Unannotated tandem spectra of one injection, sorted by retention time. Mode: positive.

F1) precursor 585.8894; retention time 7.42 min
strong (>30%): 311.294
medium (5-30%): 129.052 133.086 144.080 177.114 222.196 312.299 397.311 543.372 583.418

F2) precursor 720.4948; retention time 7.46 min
strong (>30%): 311.294 720.495
medium (5-30%): 133.087 312.297 718.452
weak (<5%): 177.111 184.075 347.256 377.217 717.448

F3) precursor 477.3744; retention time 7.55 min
strong (>30%): 283.264
medium (5-30%): 149.061 251.047 284.266 285.277 307.110 308.114 351.287 363.173
weak (<5%): 177.159

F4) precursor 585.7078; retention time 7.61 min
strong (>30%): 311.295
medium (5-30%): 93.069 133.087 161.094 166.088 177.113 312.299 313.305 377.217 527.350

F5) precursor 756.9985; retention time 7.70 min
strong (>30%): 311.295
medium (5-30%): 125.098 133.087 224.139 227.201 312.299 447.304 485.288 521.341 531.369

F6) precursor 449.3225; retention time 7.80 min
strong (>30%): 449.322
medium (5-30%): 108.121 123.087 129.127 134.114 141.134 161.094 207.137 295.060 447.299

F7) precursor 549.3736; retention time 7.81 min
strong (>30%): 549.375
medium (5-30%): 121.064 125.096 135.044 161.098 209.128 218.142 235.095 311.168 547.361

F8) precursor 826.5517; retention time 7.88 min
strong (>30%): 309.279
medium (5-30%): 135.118 199.171 265.251 310.283 466.320 519.352 823.527 824.518 824.578

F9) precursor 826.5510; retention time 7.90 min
strong (>30%): 171.138 199.170 227.201 309.279
medium (5-30%): 109.100 133.088 172.144 200.174 228.203 310.282

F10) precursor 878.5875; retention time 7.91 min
strong (>30%): 311.294 312.297 878.585
medium (5-30%): 133.085 177.112 309.278 313.302 325.278 875.563 876.561

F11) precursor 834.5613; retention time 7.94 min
strong (>30%): 311.294 312.297 834.561
medium (5-30%): 133.087 227.199 309.277 313.300 831.621
weak (<5%): 228.205 832.619

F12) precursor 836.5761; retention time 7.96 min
strong (>30%): 836.578
medium (5-30%): 312.299 833.552 834.564
weak (<5%): 309.280 310.280 311.296 505.347 833.185 833.865

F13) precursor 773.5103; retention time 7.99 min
strong (>30%): 309.278
medium (5-30%): 133.087 177.112 310.283 311.293 312.296 437.233
weak (<5%): 247.244 265.253 525.288

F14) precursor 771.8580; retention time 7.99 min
strong (>30%): 309.279
medium (5-30%): 121.103 133.086 265.252 310.283 311.293 312.299 437.237 481.259
weak (<5%): 703.493

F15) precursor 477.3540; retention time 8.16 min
strong (>30%): 477.354
medium (5-30%): 95.088 109.099 139.078 153.050 159.126 217.128 249.121 309.117 311.294

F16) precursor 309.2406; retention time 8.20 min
strong (>30%): 135.045 161.096
medium (5-30%): 125.059 146.074 162.100 177.055
weak (<5%): 105.077 147.040 168.040 266.097

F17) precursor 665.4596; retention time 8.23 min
strong (>30%): 283.264 309.281 663.466 665.458
medium (5-30%): 137.094 184.074 211.098 310.285 505.345 551.325

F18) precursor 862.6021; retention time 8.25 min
strong (>30%): 309.279 310.284
medium (5-30%): 133.088 193.091 233.120 234.122 489.355 491.360 693.449 860.610

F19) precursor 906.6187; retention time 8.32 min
strong (>30%): 906.620
medium (5-30%): 199.170 227.200 228.204 255.234 477.353 903.667
weak (<5%): 171.139 172.141 515.371

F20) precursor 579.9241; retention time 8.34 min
strong (>30%): 117.093 173.156 175.132 311.219 313.197 577.409 578.411
medium (5-30%): 99.079 115.110 193.121

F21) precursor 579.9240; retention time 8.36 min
strong (>30%): 173.153 577.409 578.407
medium (5-30%): 115.110 117.090 174.157 175.134 429.281 506.344 563.370

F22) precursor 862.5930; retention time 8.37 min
strong (>30%): 862.593
medium (5-30%): 171.139 255.236 256.238 859.518
weak (<5%): 172.140 199.168 228.206 505.342 859.590

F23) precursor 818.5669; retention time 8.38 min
strong (>30%): 818.566
medium (5-30%): 199.170 200.174 227.201
weak (<5%): 171.144 201.177 228.205 229.206 815.620 816.547

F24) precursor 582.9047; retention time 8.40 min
strong (>30%): 582.904
medium (5-30%): 165.097 193.085 229.221 230.218 329.147 372.251 447.288 560.395 579.411

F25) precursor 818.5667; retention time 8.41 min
strong (>30%): 818.565
medium (5-30%): 256.236
weak (<5%): 171.137 255.233 257.238 417.321 814.599 815.045 816.524 816.566

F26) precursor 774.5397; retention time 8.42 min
strong (>30%): 774.541
weak (<5%): 199.170 200.173 227.201 228.205 229.207 772.535

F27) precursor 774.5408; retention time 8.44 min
strong (>30%): 774.540
weak (<5%): 171.140 199.173 200.173 201.174 227.203 228.204 255.234 256.236 309.280

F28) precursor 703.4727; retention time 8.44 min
strong (>30%): 249.109 703.475
medium (5-30%): 189.109 227.129 227.203 235.125 383.202 447.231 544.363 701.485

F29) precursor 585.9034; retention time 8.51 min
strong (>30%): 227.201
medium (5-30%): 95.085 169.102 175.153 228.203 233.112 305.176 315.250 331.158 349.276

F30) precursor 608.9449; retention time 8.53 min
strong (>30%): 117.093 173.154 197.076 231.195 369.264 371.246 387.276 505.347 563.383 606.441

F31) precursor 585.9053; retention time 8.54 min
strong (>30%): 227.201 228.208
medium (5-30%): 95.087 149.097 167.109 199.168 255.230 293.172 303.157 409.344

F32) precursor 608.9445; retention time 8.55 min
strong (>30%): 117.093 171.140 173.159 255.159 283.260 389.265 445.306 605.388 606.438 607.441

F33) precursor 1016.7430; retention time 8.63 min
strong (>30%): 227.201
medium (5-30%): 199.170 228.204 255.232 1016.743

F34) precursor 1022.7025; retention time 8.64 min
strong (>30%): 1022.701
medium (5-30%): 227.201 228.203 1018.757
weak (<5%): 199.169 229.208 255.229 256.238 1019.737 1019.757

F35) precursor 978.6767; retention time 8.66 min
strong (>30%): 978.677
medium (5-30%): 227.201 228.204
weak (<5%): 199.173 229.209 255.231 271.227 974.724 975.630 975.725

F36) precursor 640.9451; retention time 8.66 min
strong (>30%): 640.946
medium (5-30%): 173.153
weak (<5%): 117.093 283.266 311.218 371.241 412.368 429.284 485.348 505.331

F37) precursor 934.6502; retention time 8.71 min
strong (>30%): 934.650
medium (5-30%): 227.200 228.204
weak (<5%): 199.169 229.206 255.231 256.233 930.689 931.690 932.613

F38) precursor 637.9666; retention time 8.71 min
strong (>30%): 173.154 231.193 233.173 635.464 636.394
medium (5-30%): 115.111 153.095 211.093 227.085 411.361

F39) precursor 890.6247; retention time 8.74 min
strong (>30%): 890.624
medium (5-30%): 227.201 228.204
weak (<5%): 199.170 229.207 255.235 256.237 309.282 886.671 887.670

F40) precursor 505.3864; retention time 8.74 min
strong (>30%): 505.385
medium (5-30%): 171.136 172.146 189.017 199.172 227.198 255.237 503.285
weak (<5%): 256.231 393.345

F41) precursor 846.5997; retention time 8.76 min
strong (>30%): 846.600
medium (5-30%): 227.201 228.205
weak (<5%): 229.208 842.646

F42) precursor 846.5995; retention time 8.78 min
strong (>30%): 846.599
medium (5-30%): 227.201 228.204 309.279
weak (<5%): 133.087 177.112 199.170 229.208 255.233 842.543

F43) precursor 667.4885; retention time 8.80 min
strong (>30%): 115.113 117.091 173.154 231.197 283.264 309.282
medium (5-30%): 371.242 411.359 429.283 603.403

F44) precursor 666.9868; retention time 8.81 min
strong (>30%): 117.091 173.154 283.266
medium (5-30%): 115.113 175.135 231.197 309.279 369.260 371.246 485.347

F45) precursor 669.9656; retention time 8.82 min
strong (>30%): 669.966
medium (5-30%): 173.153
weak (<5%): 115.113 231.194 255.154 283.261 309.280 369.259 429.282 668.443

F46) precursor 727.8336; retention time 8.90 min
strong (>30%): 309.280
medium (5-30%): 133.088 265.253 283.263 299.258 310.283 724.798 725.138 725.469 725.800

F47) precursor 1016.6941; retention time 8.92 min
strong (>30%): 309.279
medium (5-30%): 133.086 177.113 188.106 265.255 310.283 1016.691
weak (<5%): 221.138 291.268 335.293

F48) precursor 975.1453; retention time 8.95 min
strong (>30%): 309.278 975.143
medium (5-30%): 133.085 177.112 188.102 265.251 283.173 310.281 972.665 973.637

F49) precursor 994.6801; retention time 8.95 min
strong (>30%): 309.280 310.283
medium (5-30%): 133.086 144.077 177.113 283.263 299.257 300.262 835.528 994.675

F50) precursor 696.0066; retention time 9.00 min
strong (>30%): 115.113 173.154 309.280 429.284
medium (5-30%): 117.090 231.195 311.225 311.294 369.262 485.344

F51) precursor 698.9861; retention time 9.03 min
strong (>30%): 698.985
medium (5-30%): 115.110 133.089 173.155 309.280 311.295 417.228 418.222
weak (<5%): 387.267 429.283

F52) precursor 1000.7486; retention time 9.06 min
strong (>30%): 199.169 227.201 255.233 283.263
medium (5-30%): 200.173 228.204 256.235 284.267 1000.750
weak (<5%): 299.258

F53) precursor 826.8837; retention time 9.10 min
strong (>30%): 309.279 311.296
medium (5-30%): 133.086 177.112 227.202 283.177 310.283 312.297 481.264 823.577

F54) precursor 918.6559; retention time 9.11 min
strong (>30%): 918.656
medium (5-30%): 227.201 228.204 255.232 256.236
weak (<5%): 229.207 257.238 309.278 914.702 915.709

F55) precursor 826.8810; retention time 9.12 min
strong (>30%): 309.280 311.295
medium (5-30%): 133.087 227.202 255.232 310.282 312.297 325.275
weak (<5%): 313.301 393.208

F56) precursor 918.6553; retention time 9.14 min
strong (>30%): 918.655
medium (5-30%): 255.233 283.263 284.270 309.281 311.297 915.629 915.723 916.606
weak (<5%): 917.126

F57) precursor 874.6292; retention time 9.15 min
strong (>30%): 874.630
medium (5-30%): 227.201 255.233
weak (<5%): 228.205 229.207 256.236 257.238 871.669 872.577 873.087

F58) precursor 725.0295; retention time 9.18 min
strong (>30%): 173.154
medium (5-30%): 115.110 117.092 174.156 175.133 231.192 233.174 262.256 311.295 427.305

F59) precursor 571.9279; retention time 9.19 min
strong (>30%): 411.363
medium (5-30%): 81.072 86.104 133.085 261.147 289.163 290.163 333.190 375.202 412.365

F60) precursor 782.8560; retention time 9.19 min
strong (>30%): 227.201 255.233 309.279 311.295
medium (5-30%): 228.204 256.236 310.283 312.298 325.274 780.619

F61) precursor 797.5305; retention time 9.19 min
strong (>30%): 309.280 311.295
medium (5-30%): 133.086 227.202 265.253 310.282 312.298 325.275 326.277 507.282

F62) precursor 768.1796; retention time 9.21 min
strong (>30%): 309.279 311.295
medium (5-30%): 265.252 310.283 312.298 325.274
weak (<5%): 133.086 313.303

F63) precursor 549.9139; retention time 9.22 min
strong (>30%): 89.061 133.086 177.114 289.162 333.189 377.213 525.292
medium (5-30%): 235.134 443.301 547.412

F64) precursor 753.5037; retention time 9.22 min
strong (>30%): 309.279 311.295
medium (5-30%): 310.282 312.298 325.274
weak (<5%): 177.112

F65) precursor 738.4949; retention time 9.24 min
strong (>30%): 227.201 255.233 309.280 311.296
medium (5-30%): 133.087 228.206 256.235 310.282 312.298 325.275

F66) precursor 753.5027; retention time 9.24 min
strong (>30%): 309.279 311.295
medium (5-30%): 133.088 227.200 265.255 310.283 312.299 325.274
weak (<5%): 326.276 463.248

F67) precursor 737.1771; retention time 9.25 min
strong (>30%): 227.201 255.232 309.279 311.295
medium (5-30%): 228.204 256.236 310.283 312.298 325.274

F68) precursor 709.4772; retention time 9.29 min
strong (>30%): 309.279 311.294
medium (5-30%): 310.282 312.297 325.273
weak (<5%): 227.199 377.214

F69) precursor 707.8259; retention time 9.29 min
strong (>30%): 309.279 311.294
medium (5-30%): 247.241 310.283 312.297 325.273 705.511

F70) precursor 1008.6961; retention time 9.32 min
strong (>30%): 309.279 311.295
medium (5-30%): 133.086 310.282 312.299 325.275 1008.695
weak (<5%): 177.113 313.301

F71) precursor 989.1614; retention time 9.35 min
strong (>30%): 309.279 310.283 311.296 989.163
medium (5-30%): 312.298 325.275 377.212 986.683 987.178 987.656

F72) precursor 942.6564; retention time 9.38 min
strong (>30%): 309.279 311.295
medium (5-30%): 310.283 312.298 325.275 942.655
weak (<5%): 177.113

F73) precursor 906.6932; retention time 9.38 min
strong (>30%): 906.693
weak (<5%): 115.080 133.086 177.110 902.735 903.628 903.654 903.738 904.631 904.760

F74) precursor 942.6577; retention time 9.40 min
strong (>30%): 309.280 311.295
medium (5-30%): 133.087 255.233 310.282 312.299 325.275 942.653
weak (<5%): 121.102

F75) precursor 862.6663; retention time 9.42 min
strong (>30%): 862.665
weak (<5%): 133.087 309.281 311.292 858.710 859.611 859.709 860.635 860.704 860.932

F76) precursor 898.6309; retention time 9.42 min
strong (>30%): 309.279 311.295
medium (5-30%): 310.282 312.299 898.628
weak (<5%): 109.101 325.275

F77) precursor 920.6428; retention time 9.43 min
strong (>30%): 309.280 311.295 312.297
medium (5-30%): 133.086 177.113 310.283 325.277 421.240 917.591 920.640

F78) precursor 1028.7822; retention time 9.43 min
strong (>30%): 227.201 255.232 283.264
medium (5-30%): 199.171 228.205 256.235 271.226 284.267 311.295 1028.780

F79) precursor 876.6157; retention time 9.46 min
strong (>30%): 309.279 311.295
medium (5-30%): 133.085 177.112 265.252 310.283 312.297 313.302 325.275
weak (<5%): 874.662

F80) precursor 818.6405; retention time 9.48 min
strong (>30%): 818.638
weak (<5%): 89.060 117.089 133.086 311.294 786.062 815.598 815.638 815.679 816.598

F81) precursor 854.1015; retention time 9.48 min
strong (>30%): 309.279 311.295
medium (5-30%): 117.093 255.234 256.236 310.281 312.298 377.212 851.541 854.091

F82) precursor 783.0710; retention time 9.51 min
strong (>30%): 115.113 173.155 231.197 233.177 309.279 311.292
medium (5-30%): 185.135 255.164 351.215 717.508

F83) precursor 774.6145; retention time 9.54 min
strong (>30%): 774.614
weak (<5%): 227.199 269.253 309.275 515.316 771.562 771.665 772.578 772.685

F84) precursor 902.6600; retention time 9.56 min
strong (>30%): 902.660
medium (5-30%): 227.201 283.264
weak (<5%): 228.204 255.232 284.265 285.268 311.299 312.300 898.711

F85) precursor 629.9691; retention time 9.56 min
strong (>30%): 89.058 133.086 289.166 319.189 333.186 345.218 347.216 377.215 421.236 472.383

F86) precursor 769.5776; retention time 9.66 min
strong (>30%): 769.578
weak (<5%): 227.201 228.205 255.232 256.234 257.239 283.264 284.266 285.268 309.282

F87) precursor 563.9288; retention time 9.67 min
strong (>30%): 117.091 133.087 177.112 289.165 331.168 333.186 377.213 525.290 561.320
medium (5-30%): 375.201

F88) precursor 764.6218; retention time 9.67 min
strong (>30%): 227.201 255.232 283.264
medium (5-30%): 228.204 256.235 284.266 764.621
weak (<5%): 311.295

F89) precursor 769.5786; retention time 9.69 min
strong (>30%): 769.578
weak (<5%): 199.167 227.201 228.206 255.233 256.237 283.264 284.266 309.279 311.291

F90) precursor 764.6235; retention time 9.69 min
strong (>30%): 227.201 255.232 283.264
medium (5-30%): 199.169 228.205 256.235 284.267 309.279 311.294 764.621

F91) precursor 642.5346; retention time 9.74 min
strong (>30%): 642.536
medium (5-30%): 283.263
weak (<5%): 151.012 168.040 277.183 319.184 639.521 640.405 640.520 640.905

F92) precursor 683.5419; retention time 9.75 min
strong (>30%): 681.527 683.543
medium (5-30%): 87.044 175.133 255.155 283.262 291.220 297.275 311.296 525.349

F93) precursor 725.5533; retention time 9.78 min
strong (>30%): 283.264 309.280 725.553
medium (5-30%): 133.085 199.179 310.279 417.242 435.289 704.457 723.745

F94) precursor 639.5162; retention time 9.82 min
strong (>30%): 637.506 639.514
medium (5-30%): 119.085 283.263 317.874 341.310 614.473 636.669 636.934 637.424

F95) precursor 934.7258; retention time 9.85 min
strong (>30%): 934.722
medium (5-30%): 309.280 339.326
weak (<5%): 133.089 177.111 177.132 283.263 930.769 932.689 932.758

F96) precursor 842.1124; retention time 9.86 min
strong (>30%): 115.113 173.153 233.172 429.285 838.642 839.642
medium (5-30%): 185.137 295.897 428.312 445.311

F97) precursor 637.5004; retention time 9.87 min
strong (>30%): 637.500
weak (<5%): 255.235 269.255 283.263 284.268 309.285 317.875 577.112 635.382 635.559

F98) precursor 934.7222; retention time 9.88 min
strong (>30%): 934.721
medium (5-30%): 283.266 309.279 310.287 339.323 340.327 930.777 931.124 932.127 932.678

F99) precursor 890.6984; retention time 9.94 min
strong (>30%): 890.699
weak (<5%): 133.083 177.116 226.946 295.312 309.280 339.327 887.655 888.319 888.681

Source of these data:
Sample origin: Homo sapiens
Instrument: maXis
Treatment: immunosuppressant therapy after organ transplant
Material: face skin swab
Time: clinic visit
Side: Right
Method: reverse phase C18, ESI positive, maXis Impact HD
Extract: methanol 100%
Clinical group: transplant recipients, chronic illness
Title: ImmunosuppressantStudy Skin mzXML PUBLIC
